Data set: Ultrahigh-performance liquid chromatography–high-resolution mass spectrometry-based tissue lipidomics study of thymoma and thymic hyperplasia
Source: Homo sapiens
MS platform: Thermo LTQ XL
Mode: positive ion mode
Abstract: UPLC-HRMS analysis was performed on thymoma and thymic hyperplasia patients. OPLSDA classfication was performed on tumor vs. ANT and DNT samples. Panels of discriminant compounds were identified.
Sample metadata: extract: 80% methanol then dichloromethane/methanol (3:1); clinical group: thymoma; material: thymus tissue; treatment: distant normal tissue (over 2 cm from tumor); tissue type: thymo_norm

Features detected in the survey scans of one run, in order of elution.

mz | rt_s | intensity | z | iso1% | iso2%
429.419 | 742 | 8.4e3 | - | - | -
338.332 | 742 | 7.0e3 | - | - | -
762.228 | 742 | 4.6e3 | - | - | -
100.075 | 742 | 4.5e3 | - | - | -
409.017 | 742 | 3.5e3 | - | - | -
429.396 | 743 | 1.5e4 | 1 | 21 | -
429.422 | 743 | 6.0e3 | - | - | -
385.342 | 743 | 4.0e3 | - | - | -
767.696 | 743 | 3.2e3 | - | - | -
772.620 | 744 | 2.1e4 | 1 | 43 | 14
110.060 | 745 | 7.7e3 | - | - | -
384.336 | 746 | 1.2e4 | - | - | -
198.092 | 746 | 7.7e3 | - | - | -
338.328 | 746 | 5.7e3 | - | - | -
286.927 | 746 | 4.1e3 | - | - | -
384.318 | 746 | 3.1e3 | - | - | -
429.495 | 746 | 3.0e3 | - | - | -
429.367 | 747 | 4.3e3 | - | - | -
178.037 | 747 | 3.3e3 | - | - | -
212.150 | 750 | 3.3e3 | - | - | -
139.058 | 750 | 3.2e3 | - | - | -
300.202 | 750 | 3.0e3 | - | - | -
384.363 | 751 | 6.7e3 | - | - | -
775.658 | 751 | 3.6e3 | - | - | -
198.124 | 752 | 3.1e3 | - | - | -
429.487 | 752 | 3.0e3 | - | - | -
429.367 | 753 | 4.4e3 | - | - | -
109.076 | 754 | 9.0e3 | - | - | -
166.086 | 757 | 4.4e3 | - | - | -
168.123 | 758 | 7.9e3 | - | - | -
429.419 | 758 | 6.4e3 | - | - | -
161.071 | 759 | 4.5e3 | - | - | -
111.055 | 759 | 4.4e3 | - | - | -
256.176 | 759 | 4.2e3 | - | - | -
384.339 | 761 | 1.2e4 | - | - | -
172.064 | 761 | 5.2e3 | - | - | -
270.207 | 761 | 3.3e3 | - | - | -
799.667 | 762 | 1.4e4 | 1 | 54 | -
429.376 | 762 | 3.5e3 | - | - | -
199.964 | 764 | 5.4e3 | - | - | -
